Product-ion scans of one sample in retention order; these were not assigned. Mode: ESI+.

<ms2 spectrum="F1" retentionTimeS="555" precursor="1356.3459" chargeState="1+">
<mz_array>221.082 255.255 271.010 281.049 283.943 355.067 371.087 371.162 372.100 372.422 373.105 410.499 430.085 445.109 446.128 446.177 448.127 449.139 480.259 489.417 548.851 604.692 722.571 796.838 836.077 884.358 961.471 1179.438</mz_array>
<intensity_array>0.161 0.140 0.140 0.427 0.242 0.158 0.389 0.303 1.000 0.125 0.501 0.109 0.298 0.354 0.266 0.113 0.142 0.117 0.118 0.177 0.132 0.109 0.312 0.143 0.117 0.121 0.132 0.109</intensity_array>
</ms2>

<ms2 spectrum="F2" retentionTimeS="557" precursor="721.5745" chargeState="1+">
<mz_array>59.061 65.938 129.062 153.895 180.055 192.886 275.157 299.763 321.205 347.290 347.333 348.169 366.265 366.327 371.904 393.283 397.272 397.750 398.269 398.322 399.347 485.080 489.314 629.633 660.384 703.520 721.572</mz_array>
<intensity_array>0.141 0.027 0.031 0.033 0.027 0.024 0.025 0.033 0.029 0.029 0.031 0.033 0.058 0.052 0.027 0.031 0.567 0.025 0.052 0.028 0.028 0.029 0.027 0.024 0.031 0.025 1.000</intensity_array>
</ms2>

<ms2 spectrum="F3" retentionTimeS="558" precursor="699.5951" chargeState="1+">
<mz_array>71.082 81.932 97.100 99.118 105.003 105.108 123.011 128.083 141.160 162.039 185.189 236.893 243.015 306.695 320.385 339.259 351.046 361.848 418.887 429.309 429.411 452.555 467.368 500.329 669.182</mz_array>
<intensity_array>0.606 0.101 0.123 0.284 1.000 0.076 0.195 0.191 0.395 0.098 0.318 0.090 0.078 0.090 0.076 0.227 0.076 0.085 0.153 0.160 0.085 0.175 0.076 0.078 0.076</intensity_array>
</ms2>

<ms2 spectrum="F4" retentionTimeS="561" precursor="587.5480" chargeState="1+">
<mz_array>53.955 90.975 104.931 133.082 139.139 148.030 207.027 207.780 208.956 239.136 250.130 250.959 266.030 267.109 293.698 293.748 350.887 367.277 401.228 404.076 417.979 464.976 544.378 550.722 587.547</mz_array>
<intensity_array>0.099 0.288 0.136 0.229 0.127 0.094 0.122 0.144 0.095 0.109 0.103 0.118 0.181 0.117 0.199 0.124 0.115 0.155 0.212 0.109 0.130 0.096 0.099 0.099 1.000</intensity_array>
</ms2>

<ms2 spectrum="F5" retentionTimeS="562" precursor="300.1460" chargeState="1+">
<mz_array>41.985 45.032 80.053 81.067 89.054 106.066 200.117 200.175 219.838 252.134 260.725 274.957 280.241 298.303 300.147</mz_array>
<intensity_array>0.067 0.299 0.100 0.117 0.100 0.448 0.105 0.071 0.054 0.067 0.064 0.058 0.054 0.053 1.000</intensity_array>
</ms2>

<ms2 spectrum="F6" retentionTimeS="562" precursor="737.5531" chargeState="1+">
<mz_array>47.981 116.954 152.828 178.212 183.151 196.791 227.762 298.025 319.275 409.881 447.697 447.811 456.199 483.411 509.838 511.803 526.200 565.008 599.334 607.533 621.731 626.309 658.452 662.334 662.405 681.782 731.585 737.558</mz_array>
<intensity_array>0.124 0.107 0.114 0.200 0.155 0.145 0.104 0.114 0.125 0.136 0.116 0.113 0.110 0.114 0.111 0.135 0.109 0.114 0.107 0.158 0.125 0.124 0.114 0.155 0.132 0.114 0.114 1.000</intensity_array>
</ms2>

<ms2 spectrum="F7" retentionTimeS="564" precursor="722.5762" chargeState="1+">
<mz_array>59.089 88.042 137.025 165.834 183.844 253.755 261.811 280.264 305.048 366.650 382.827 397.263 398.277 432.072 436.294 449.146 450.888 460.880 526.401 533.418 537.672 547.712 576.716 635.209 676.914 678.238 706.251 722.574</mz_array>
<intensity_array>0.042 0.043 0.059 0.047 0.043 0.042 0.040 0.055 0.047 0.044 0.040 0.269 0.266 0.044 0.047 0.040 0.082 0.082 0.046 0.047 0.044 0.047 0.072 0.044 0.064 0.064 0.055 1.000</intensity_array>
</ms2>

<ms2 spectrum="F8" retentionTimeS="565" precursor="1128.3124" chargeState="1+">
<mz_array>105.126 144.902 147.063 147.086 221.081 221.163 281.048 295.099 322.806 331.983 355.073 355.166 356.082 429.087 429.157 443.345 503.101 503.300 504.124 504.204 535.470 585.105 817.823 904.836 925.007 1096.290 1111.291 1128.307</mz_array>
<intensity_array>0.139 0.062 0.053 0.061 0.488 0.055 0.180 0.167 0.055 0.055 0.670 0.091 0.104 0.975 0.197 0.066 1.000 0.062 0.059 0.084 0.054 0.055 0.052 0.086 0.055 0.073 0.084 0.827</intensity_array>
</ms2>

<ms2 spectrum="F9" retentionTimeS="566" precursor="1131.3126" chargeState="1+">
<mz_array>73.044 221.072 222.084 263.908 265.010 281.053 282.053 284.256 296.095 341.003 355.073 356.064 357.071 371.110 429.082 430.098 431.085 432.097 438.809 503.098 503.214 504.108 505.083 506.127 507.087 726.343 1115.266 1131.304</mz_array>
<intensity_array>0.189 0.160 0.106 0.241 0.128 0.497 0.303 0.133 0.197 0.139 1.000 0.283 0.694 0.212 0.192 0.657 0.533 0.141 0.102 0.252 0.102 0.379 0.122 0.107 0.107 0.112 0.111 0.836</intensity_array>
</ms2>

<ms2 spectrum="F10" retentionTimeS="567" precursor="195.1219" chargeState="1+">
<mz_array>45.034 45.062 46.023 65.053 88.935 95.065 96.062 96.132 114.950 116.966 117.017 158.946 175.978</mz_array>
<intensity_array>0.263 0.076 0.088 0.070 0.330 0.325 0.338 0.075 0.107 1.000 0.250 0.075 0.070</intensity_array>
</ms2>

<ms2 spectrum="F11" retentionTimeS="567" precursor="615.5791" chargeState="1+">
<mz_array>74.101 88.993 116.905 146.865 165.055 175.201 177.106 199.151 204.151 210.212 239.829 246.727 246.944 247.974 263.861 275.139 328.216 330.852 342.297 360.200 404.388 463.020 483.980 490.764 522.949 540.178 578.432 615.577</mz_array>
<intensity_array>0.066 0.102 0.071 0.059 0.254 0.077 0.196 0.066 0.065 0.094 0.062 0.061 0.059 0.106 0.161 0.060 0.073 0.102 0.061 0.089 0.065 0.073 0.071 0.065 0.059 0.090 0.068 1.000</intensity_array>
</ms2>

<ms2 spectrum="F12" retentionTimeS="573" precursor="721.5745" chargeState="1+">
<mz_array>59.057 80.911 97.064 103.027 154.047 161.986 205.903 262.917 302.772 334.857 372.957 379.016 397.275 397.329 398.298 434.676 496.198 556.868 558.162 568.737 579.768 583.093 633.373 646.495 664.273 712.110 713.245 721.570</mz_array>
<intensity_array>0.098 0.032 0.064 0.040 0.034 0.044 0.038 0.039 0.036 0.035 0.032 0.032 0.452 0.097 0.073 0.034 0.040 0.086 0.032 0.065 0.085 0.041 0.035 0.035 0.084 0.038 0.035 1.000</intensity_array>
</ms2>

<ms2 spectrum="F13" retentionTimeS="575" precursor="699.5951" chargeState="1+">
<mz_array>57.074 58.990 104.999 105.024 143.007 151.102 221.275 240.275 257.868 285.915 306.213 310.289 310.338 311.289 311.331 342.916 361.132 361.915 369.117 455.499 461.943 483.930 586.149 617.215 637.022 651.603 663.504 699.585</mz_array>
<intensity_array>0.143 0.143 1.000 0.204 0.257 0.154 0.201 0.135 0.124 0.126 0.126 0.297 0.162 0.344 0.105 0.115 0.187 0.107 0.155 0.114 0.110 0.115 0.105 0.135 0.107 0.154 0.105 0.215</intensity_array>
</ms2>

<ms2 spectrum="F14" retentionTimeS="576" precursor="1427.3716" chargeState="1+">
<mz_array>69.948 118.138 186.165 245.187 355.062 371.108 372.407 382.730 394.362 429.089 430.069 430.212 445.136 479.768 503.091 520.128 624.639 628.885 636.275 728.636 746.153 763.100 796.267 816.214 962.630 995.772 1035.384 1161.534</mz_array>
<intensity_array>0.154 0.165 0.156 0.134 0.308 1.000 0.161 0.187 0.143 0.380 0.210 0.143 0.418 0.143 0.437 0.177 0.222 0.155 0.159 0.133 0.144 0.132 0.198 0.252 0.148 0.132 0.136 0.143</intensity_array>
</ms2>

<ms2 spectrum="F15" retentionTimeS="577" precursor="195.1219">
<mz_array>45.033 45.051 48.965 90.119 94.072 94.093 96.063 114.950 116.970</mz_array>
<intensity_array>0.837 0.144 0.100 0.095 0.337 0.188 0.420 0.404 1.000</intensity_array>
</ms2>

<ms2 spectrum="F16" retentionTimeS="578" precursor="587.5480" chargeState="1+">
<mz_array>55.963 85.953 158.025 170.872 201.222 266.012 267.015 276.132 286.089 298.750 361.215 369.170 379.813 383.413 477.181 498.122 511.935 513.183 544.272 549.227 587.553</mz_array>
<intensity_array>0.047 0.056 0.080 0.044 0.059 0.048 0.060 0.065 0.275 0.052 0.044 0.045 0.045 0.044 0.048 0.052 0.048 0.047 0.052 0.053 1.000</intensity_array>
</ms2>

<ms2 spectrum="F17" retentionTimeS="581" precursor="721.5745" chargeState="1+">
<mz_array>96.132 165.959 204.061 210.029 264.888 284.875 293.717 309.217 319.296 333.271 381.828 385.031 385.068 397.275 397.418 398.282 436.850 449.304 498.699 594.050 630.095 643.477 703.399 716.815 721.578</mz_array>
<intensity_array>0.042 0.055 0.047 0.041 0.050 0.045 0.041 0.057 0.047 0.134 0.042 0.049 0.044 1.000 0.057 0.052 0.044 0.041 0.041 0.051 0.041 0.053 0.040 0.041 0.915</intensity_array>
</ms2>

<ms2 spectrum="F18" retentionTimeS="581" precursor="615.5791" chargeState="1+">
<mz_array>83.017 89.994 98.110 114.921 131.079 133.090 183.198 244.253 252.965 264.318 274.739 287.792 290.799 302.136 316.786 374.805 487.259 487.373 487.416 509.454 516.506 536.046 549.430 549.507 551.829 606.982 611.661 615.586</mz_array>
<intensity_array>0.050 0.051 0.054 0.054 0.090 0.174 0.050 0.055 0.055 0.050 0.055 0.051 0.052 0.130 0.050 0.055 0.238 0.051 0.073 0.050 0.050 0.056 0.237 0.083 0.065 0.050 0.056 1.000</intensity_array>
</ms2>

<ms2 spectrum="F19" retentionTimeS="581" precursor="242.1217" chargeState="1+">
<mz_array>57.040 77.045 84.965 106.063 121.979 122.099 171.909 178.064 187.854 196.074 196.109 204.956 210.770 235.252</mz_array>
<intensity_array>0.069 0.108 0.064 1.000 0.047 0.115 0.050 0.333 0.050 0.105 0.060 0.052 0.060 0.105</intensity_array>
</ms2>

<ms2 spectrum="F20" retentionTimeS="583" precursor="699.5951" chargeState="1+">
<mz_array>69.068 71.090 104.998 105.892 108.109 112.128 123.011 124.856 129.072 139.158 208.940 246.187 253.282 275.158 288.884 291.186 330.342 360.876 360.930 368.655 429.355 440.399 462.811 504.462 504.501 518.453 552.794 653.392</mz_array>
<intensity_array>0.763 0.153 1.000 0.120 0.133 0.121 0.269 0.119 0.121 0.231 0.120 0.120 0.453 0.130 0.130 0.236 0.140 0.229 0.152 0.367 0.151 0.130 0.123 0.131 0.119 0.122 0.134 0.119</intensity_array>
</ms2>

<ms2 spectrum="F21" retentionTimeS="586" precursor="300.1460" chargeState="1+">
<mz_array>69.948 106.063 126.944 137.882 205.971 207.266 235.878 258.039 282.128 282.156 286.759 288.113 300.143</mz_array>
<intensity_array>0.115 1.000 0.133 0.129 0.325 0.121 0.123 0.128 0.234 0.143 0.121 0.149 0.982</intensity_array>
</ms2>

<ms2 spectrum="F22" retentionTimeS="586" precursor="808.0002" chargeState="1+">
<mz_array>55.018 64.079 71.927 76.897 107.084 134.080 175.803 205.121 211.755 289.021 321.156 321.221 339.265 339.403 353.344 357.654 390.373 396.915 403.476 428.748 441.184 492.000 492.114 507.408 518.513 561.927 700.613 808.005</mz_array>
<intensity_array>0.078 0.172 0.078 0.082 0.077 0.159 0.077 0.077 0.084 0.107 0.084 0.102 0.091 0.077 0.080 0.101 0.077 0.077 0.077 0.091 0.088 0.112 0.126 0.077 0.096 0.077 0.092 1.000</intensity_array>
</ms2>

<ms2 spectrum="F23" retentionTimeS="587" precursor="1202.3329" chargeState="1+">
<mz_array>100.910 172.810 219.224 221.087 281.044 289.715 355.071 355.128 356.076 356.113 369.118 420.404 429.084 430.452 433.400 450.450 503.107 506.948 515.724 522.543 601.326 626.152 660.016 701.238 748.446 825.355 825.444 904.991</mz_array>
<intensity_array>0.055 0.084 0.091 0.100 0.338 0.055 0.762 0.145 0.137 0.098 0.068 0.055 1.000 0.061 0.064 0.057 0.508 0.085 0.120 0.087 0.056 0.056 0.055 0.057 0.060 0.338 0.087 0.055</intensity_array>
</ms2>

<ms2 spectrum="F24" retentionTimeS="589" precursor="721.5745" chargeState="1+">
<mz_array>59.061 59.084 76.936 109.973 128.063 129.075 133.095 184.008 211.037 290.783 327.076 333.281 353.299 358.075 358.175 397.135 397.272 397.331 398.978 404.053 418.063 419.003 455.201 459.934 539.057 550.318 712.492 714.610</mz_array>
<intensity_array>0.722 0.206 0.078 0.087 0.232 0.132 0.247 0.084 0.078 0.095 0.171 0.117 0.078 0.103 0.085 0.253 1.000 0.278 0.177 0.077 0.079 0.077 0.081 0.077 0.085 0.109 0.084 0.077</intensity_array>
</ms2>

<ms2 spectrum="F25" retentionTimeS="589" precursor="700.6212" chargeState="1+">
<mz_array>57.067 84.092 104.997 105.019 115.012 143.016 144.120 151.150 161.030 216.242 270.289 290.330 350.411 392.338 413.307 413.798 431.096 449.462 454.861 468.677 505.094 506.966 529.695 542.384 574.973 604.354 656.979 657.185</mz_array>
<intensity_array>0.295 0.165 0.585 0.089 0.184 1.000 0.119 0.069 0.191 0.072 0.215 0.065 0.077 0.178 0.291 0.066 0.091 0.071 0.188 0.076 0.184 0.072 0.103 0.073 0.116 0.143 0.071 0.078</intensity_array>
</ms2>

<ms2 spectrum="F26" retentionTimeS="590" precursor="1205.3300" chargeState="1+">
<mz_array>147.068 207.036 221.086 223.071 247.894 281.049 282.048 283.044 295.110 355.067 355.136 356.073 357.065 358.057 429.093 430.093 431.086 431.136 503.104 503.206 504.102 504.189 505.109 506.113 548.504 687.012 964.273 1188.272</mz_array>
<intensity_array>0.282 0.327 0.797 0.233 0.126 0.501 0.141 0.281 0.513 1.000 0.131 0.613 0.353 0.182 0.567 0.330 0.532 0.198 0.457 0.139 0.782 0.166 0.503 0.199 0.119 0.119 0.120 0.145</intensity_array>
</ms2>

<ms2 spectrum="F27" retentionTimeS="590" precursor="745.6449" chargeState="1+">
<mz_array>95.089 149.123 150.121 195.834 263.759 275.282 304.164 326.322 326.376 375.424 377.294 392.865 414.418 429.010 484.815 493.943 543.160 561.248 566.074 591.598 613.766 644.325 648.497 723.622 731.745 745.648</mz_array>
<intensity_array>0.384 0.097 0.103 0.135 0.087 0.111 0.099 0.304 0.119 0.095 0.352 0.101 0.095 0.088 0.112 0.129 0.098 0.166 0.088 0.089 0.092 0.102 0.088 0.129 0.249 1.000</intensity_array>
</ms2>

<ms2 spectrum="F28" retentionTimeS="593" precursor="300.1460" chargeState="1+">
<mz_array>48.997 56.987 60.929 68.056 79.045 89.061 90.971 91.058 92.932 93.021 106.069 111.116 133.082 142.048 144.178 175.801 240.880 264.132 300.143</mz_array>
<intensity_array>0.096 0.143 0.106 0.228 0.627 0.133 0.108 0.195 0.171 0.111 0.707 0.103 0.120 0.133 0.108 0.092 0.091 0.105 1.000</intensity_array>
</ms2>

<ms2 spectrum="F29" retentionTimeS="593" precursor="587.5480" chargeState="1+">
<mz_array>41.057 87.039 132.990 173.859 197.203 210.020 219.924 255.875 281.881 291.250 293.816 324.180 334.689 359.127 409.475 420.946 444.749 497.250 507.343 558.067 585.856 587.545</mz_array>
<intensity_array>0.052 0.187 0.069 0.062 0.071 0.052 0.061 0.104 0.052 0.062 0.057 0.048 0.057 0.158 0.057 0.048 0.069 0.104 0.053 0.056 0.061 1.000</intensity_array>
</ms2>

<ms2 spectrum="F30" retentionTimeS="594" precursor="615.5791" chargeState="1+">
<mz_array>45.032 45.048 124.066 133.082 158.958 179.086 208.990 216.922 221.206 240.247 258.846 331.355 336.674 349.248 401.396 401.471 418.968 429.164 435.115 457.931 474.048 500.869 538.324 558.831 575.558 586.705 587.985 615.582</mz_array>
<intensity_array>0.164 0.118 0.093 0.312 0.280 0.228 0.139 0.112 0.153 0.082 0.082 0.082 0.097 0.160 0.250 0.097 0.082 0.082 0.106 0.079 0.082 0.084 0.084 0.195 0.084 0.107 0.083 1.000</intensity_array>
</ms2>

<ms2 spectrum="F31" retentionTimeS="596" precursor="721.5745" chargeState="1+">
<mz_array>59.055 71.101 101.026 231.951 283.181 283.263 293.127 303.354 311.144 328.368 341.247 388.786 397.271 398.258 398.301 399.241 406.215 462.995 473.261 486.432 523.080 677.993 710.285 721.574</mz_array>
<intensity_array>0.052 0.063 0.038 0.057 0.050 0.058 0.050 0.040 0.039 0.049 0.038 0.041 0.685 0.070 0.044 0.050 0.044 0.053 0.038 0.038 0.038 0.044 0.050 1.000</intensity_array>
</ms2>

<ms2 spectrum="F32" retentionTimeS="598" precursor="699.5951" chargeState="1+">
<mz_array>42.064 57.072 69.084 71.087 73.067 83.941 101.937 104.998 105.041 113.132 126.847 129.161 172.113 179.132 273.807 287.139 420.156 429.301 430.486 440.434 465.360 524.689 526.976 583.162 643.969 657.215 670.982 686.876</mz_array>
<intensity_array>0.116 0.135 0.140 0.116 0.118 0.139 0.119 1.000 0.106 0.390 0.148 0.100 0.108 0.108 0.108 0.108 0.108 0.109 0.223 0.114 0.097 0.098 0.123 0.108 0.095 0.216 0.112 0.123</intensity_array>
</ms2>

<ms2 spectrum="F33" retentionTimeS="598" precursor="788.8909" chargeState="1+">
<mz_array>71.086 107.870 113.913 124.011 142.163 154.177 210.972 223.053 320.692 333.835 342.681 357.018 360.862 365.224 369.416 394.675 425.045 425.519 441.338 444.519 537.484 581.568 788.888</mz_array>
<intensity_array>0.129 0.054 0.050 0.053 0.046 0.055 0.165 0.058 0.048 0.048 0.055 0.046 0.049 0.049 0.105 0.046 0.059 0.050 0.048 0.046 0.058 0.046 1.000</intensity_array>
</ms2>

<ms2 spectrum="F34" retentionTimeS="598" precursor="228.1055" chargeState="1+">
<mz_array>84.973 93.069 106.061 106.094 106.907 141.001 146.949 168.046 170.103 173.948 186.064 215.753</mz_array>
<intensity_array>0.064 0.061 1.000 0.187 0.083 0.059 0.053 0.225 0.052 0.050 0.101 0.053</intensity_array>
</ms2>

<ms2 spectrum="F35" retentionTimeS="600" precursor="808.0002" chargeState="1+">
<mz_array>99.026 151.094 152.119 227.051 248.807 261.245 262.817 264.113 264.159 276.808 277.813 286.921 330.111 343.371 360.799 416.783 520.406 550.344 657.332 682.802 705.184 706.722 723.758 743.518 746.277 751.056 786.556 807.996</mz_array>
<intensity_array>0.063 0.090 0.054 0.059 0.049 0.049 0.068 0.054 0.058 0.054 0.078 0.068 0.060 0.050 0.049 0.058 0.089 0.121 0.053 0.058 0.089 0.055 0.060 0.053 0.055 0.053 0.131 1.000</intensity_array>
</ms2>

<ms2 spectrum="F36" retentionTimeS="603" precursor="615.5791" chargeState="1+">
<mz_array>48.941 57.076 63.030 90.972 130.096 138.030 156.975 252.719 258.924 269.009 269.903 296.332 315.918 335.005 339.256 377.854 380.382 404.716 417.054 421.393 450.669 509.818 514.550 532.158 544.124 585.842 588.027 615.579</mz_array>
<intensity_array>0.054 0.079 0.051 0.108 0.103 0.102 0.054 0.054 0.059 0.065 0.052 0.078 0.049 0.055 0.050 0.055 0.069 0.059 0.054 0.055 0.059 0.059 0.055 0.049 0.055 0.049 0.064 1.000</intensity_array>
</ms2>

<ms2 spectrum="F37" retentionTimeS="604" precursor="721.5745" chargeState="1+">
<mz_array>41.053 59.065 67.053 92.960 140.076 262.924 291.958 310.884 348.811 389.703 397.274 397.369 458.310 461.710 512.401 520.710 522.658 549.600 549.682 551.329 551.389 560.144 578.303 609.193 632.376 664.035 680.194 721.575</mz_array>
<intensity_array>0.042 0.085 0.042 0.042 0.042 0.202 0.063 0.044 0.044 0.047 1.000 0.055 0.044 0.047 0.054 0.082 0.052 0.204 0.057 0.088 0.054 0.050 0.044 0.042 0.084 0.047 0.045 0.911</intensity_array>
</ms2>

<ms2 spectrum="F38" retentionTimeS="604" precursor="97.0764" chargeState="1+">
<mz_array>42.037 45.962 56.048 56.075 61.050 82.057</mz_array>
<intensity_array>0.264 0.132 1.000 0.157 0.126 0.116</intensity_array>
</ms2>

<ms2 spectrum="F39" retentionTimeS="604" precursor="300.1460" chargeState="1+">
<mz_array>45.028 77.042 77.081 93.060 104.895 106.065 106.143 138.070 147.024 160.815 202.211 210.177 237.857 282.124 285.184 287.805 288.093 300.142</mz_array>
<intensity_array>0.065 0.149 0.048 0.133 0.069 0.938 0.071 0.045 0.126 0.047 0.049 0.146 0.046 0.173 0.054 0.066 0.053 1.000</intensity_array>
</ms2>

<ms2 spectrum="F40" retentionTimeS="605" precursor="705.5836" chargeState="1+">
<mz_array>220.222 264.972 283.234 294.081 299.743 301.147 347.804 367.167 374.875 381.738 386.049 398.885 402.864 451.797 454.234 478.737 496.762 501.203 516.597 557.076 563.222 570.337 587.887 589.416 596.470 660.561 661.843 671.026</mz_array>
<intensity_array>0.761 0.445 0.533 0.376 0.566 0.449 0.535 1.000 0.782 0.378 0.630 0.452 0.409 0.398 0.432 0.408 0.425 0.446 0.408 0.382 0.384 0.405 0.455 0.704 0.556 0.445 0.506 0.556</intensity_array>
</ms2>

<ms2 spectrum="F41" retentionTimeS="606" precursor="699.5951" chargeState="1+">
<mz_array>57.070 67.020 104.999 105.029 105.049 107.014 109.866 123.046 189.851 249.787 259.003 291.326 297.257 302.324 337.711 347.428 413.315 429.305 434.446 459.391 461.772 514.332 588.208 592.296 640.296 663.591 686.485 697.379</mz_array>
<intensity_array>0.149 0.118 1.000 0.260 0.210 0.242 0.109 0.110 0.109 0.110 0.111 0.132 0.516 0.152 0.109 0.121 0.147 0.354 0.119 0.112 0.118 0.135 0.152 0.111 0.273 0.134 0.112 0.119</intensity_array>
</ms2>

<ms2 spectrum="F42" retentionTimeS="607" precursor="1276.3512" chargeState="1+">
<mz_array>221.078 281.053 295.097 341.034 351.975 355.073 369.116 427.422 429.087 430.098 431.226 431.453 434.355 503.119 505.082 519.133 546.730 559.912 577.138 578.106 579.519 625.332 809.373 1099.734 1108.552 1115.925 1148.465 1163.280</mz_array>
<intensity_array>0.389 0.141 0.135 0.085 0.083 1.000 0.246 0.116 0.372 0.235 0.111 0.106 0.081 0.311 0.150 0.149 0.096 0.190 0.228 0.262 0.085 0.084 0.082 0.168 0.085 0.087 0.091 0.148</intensity_array>
</ms2>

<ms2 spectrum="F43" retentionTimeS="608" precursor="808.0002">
<mz_array>117.876 132.913 134.082 187.791 255.062 259.151 273.805 290.693 313.025 320.889 322.692 345.796 348.148 397.442 406.748 451.767 458.716 464.071 506.438 536.809 580.848 631.798 644.933 651.924 667.949 705.427 720.242 807.990</mz_array>
<intensity_array>0.069 0.143 0.109 0.068 0.075 0.069 0.085 0.068 0.068 0.075 0.076 0.074 0.086 0.132 0.070 0.069 0.076 0.076 0.076 0.088 0.069 0.076 0.110 0.075 0.071 0.069 0.068 1.000</intensity_array>
</ms2>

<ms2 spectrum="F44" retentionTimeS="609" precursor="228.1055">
<mz_array>54.051 72.077 87.924 101.963 106.070 150.032 150.064 157.890 159.170 168.045 186.061 186.127 223.817 228.109</mz_array>
<intensity_array>0.107 0.375 0.099 0.163 0.298 0.344 0.173 0.125 0.106 0.214 1.000 0.125 0.106 0.556</intensity_array>
</ms2>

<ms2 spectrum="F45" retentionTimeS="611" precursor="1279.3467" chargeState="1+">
<mz_array>194.788 207.019 221.082 221.117 281.050 281.102 281.162 283.045 288.337 295.109 296.105 341.011 355.066 355.123 355.213 356.065 356.136 429.079 430.104 431.042 501.783 503.083 504.100 505.107 633.951 938.673 981.864 1118.250</mz_array>
<intensity_array>0.184 0.114 0.387 0.103 0.808 0.091 0.133 0.155 0.096 0.192 0.114 0.145 0.338 0.174 0.209 0.687 0.097 1.000 0.155 0.119 0.118 0.358 0.594 0.311 0.090 0.277 0.096 0.097</intensity_array>
</ms2>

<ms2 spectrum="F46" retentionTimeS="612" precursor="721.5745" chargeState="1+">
<mz_array>45.965 59.061 111.006 219.179 228.126 283.852 284.692 294.772 343.061 350.208 357.111 383.098 397.272 397.449 398.277 409.859 432.718 447.164 460.095 464.264 493.721 526.225 542.785 550.157 624.438 668.366 671.244 721.567</mz_array>
<intensity_array>0.033 0.051 0.053 0.096 0.031 0.037 0.046 0.029 0.039 0.035 0.029 0.045 1.000 0.051 0.028 0.038 0.052 0.089 0.031 0.053 0.031 0.030 0.029 0.033 0.039 0.040 0.035 0.781</intensity_array>
</ms2>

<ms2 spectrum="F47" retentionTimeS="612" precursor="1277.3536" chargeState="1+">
<mz_array>221.076 281.064 342.037 355.067 357.058 357.919 367.828 370.149 402.439 410.173 429.096 430.098 503.108 549.497 549.685 578.125 607.800 726.134 763.752 775.958 861.513 923.174 1006.663 1041.771 1043.285 1050.579 1083.111 1157.703</mz_array>
<intensity_array>0.169 0.254 0.158 1.000 0.178 0.133 0.123 0.228 0.131 0.140 0.136 0.301 0.421 0.133 0.133 0.703 0.121 0.800 0.116 0.220 0.163 0.140 0.150 0.122 0.284 0.116 0.166 0.117</intensity_array>
</ms2>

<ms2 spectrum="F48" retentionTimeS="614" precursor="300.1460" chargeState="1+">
<mz_array>87.047 106.068 106.111 147.079 147.107 190.960 201.259 203.880 215.161 246.158 258.154 282.132 300.144</mz_array>
<intensity_array>0.086 1.000 0.121 0.180 0.112 0.076 0.101 0.078 0.086 0.079 0.190 0.135 0.872</intensity_array>
</ms2>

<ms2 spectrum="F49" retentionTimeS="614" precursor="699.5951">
<mz_array>58.993 59.056 67.027 71.087 85.101 89.009 89.036 94.008 97.100 105.002 111.124 111.153 135.115 217.139 260.002 304.185 366.816 429.300 432.157 453.931 480.978 493.479 496.431 545.702 603.083 607.079 617.646 671.779</mz_array>
<intensity_array>0.167 0.279 0.081 0.164 0.348 0.261 0.105 0.086 0.193 1.000 0.332 0.118 0.168 0.104 0.108 0.084 0.167 0.205 0.083 0.083 0.083 0.084 0.090 0.083 0.084 0.081 0.081 0.085</intensity_array>
</ms2>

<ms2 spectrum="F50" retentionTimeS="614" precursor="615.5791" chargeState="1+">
<mz_array>86.027 102.072 135.905 148.092 199.808 216.170 230.911 254.032 261.849 283.336 353.872 359.862 407.432 430.344 478.729 493.482 499.367 514.550 568.154 574.144 615.577</mz_array>
<intensity_array>0.090 0.086 0.083 0.077 0.141 0.222 0.089 0.088 0.097 0.083 0.089 0.082 0.082 0.082 0.077 0.424 0.092 0.106 0.083 0.078 1.000</intensity_array>
</ms2>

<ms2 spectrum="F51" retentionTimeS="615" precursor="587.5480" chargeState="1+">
<mz_array>57.997 153.989 182.112 197.138 199.129 199.155 210.911 218.173 320.684 330.009 376.838 420.852 431.357 445.165 472.037 489.787 492.739 553.869 587.541</mz_array>
<intensity_array>0.061 0.066 0.077 0.072 0.289 0.169 0.111 0.072 0.088 0.062 0.067 0.083 0.061 0.073 0.061 0.096 0.072 0.072 1.000</intensity_array>
</ms2>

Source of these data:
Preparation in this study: Urine frozen at -80 C; analysed by Q-TOF LC-MS/MS in positive mode; pooled group samples injected at two volumes.
Method: Q-TOF LC-MS/MS positive mode
Run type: pooled QC
Title: Metabolomics Workbench ST000329 - GNPS - Minimal change disease and focal segmental sclerosis in urine
Repository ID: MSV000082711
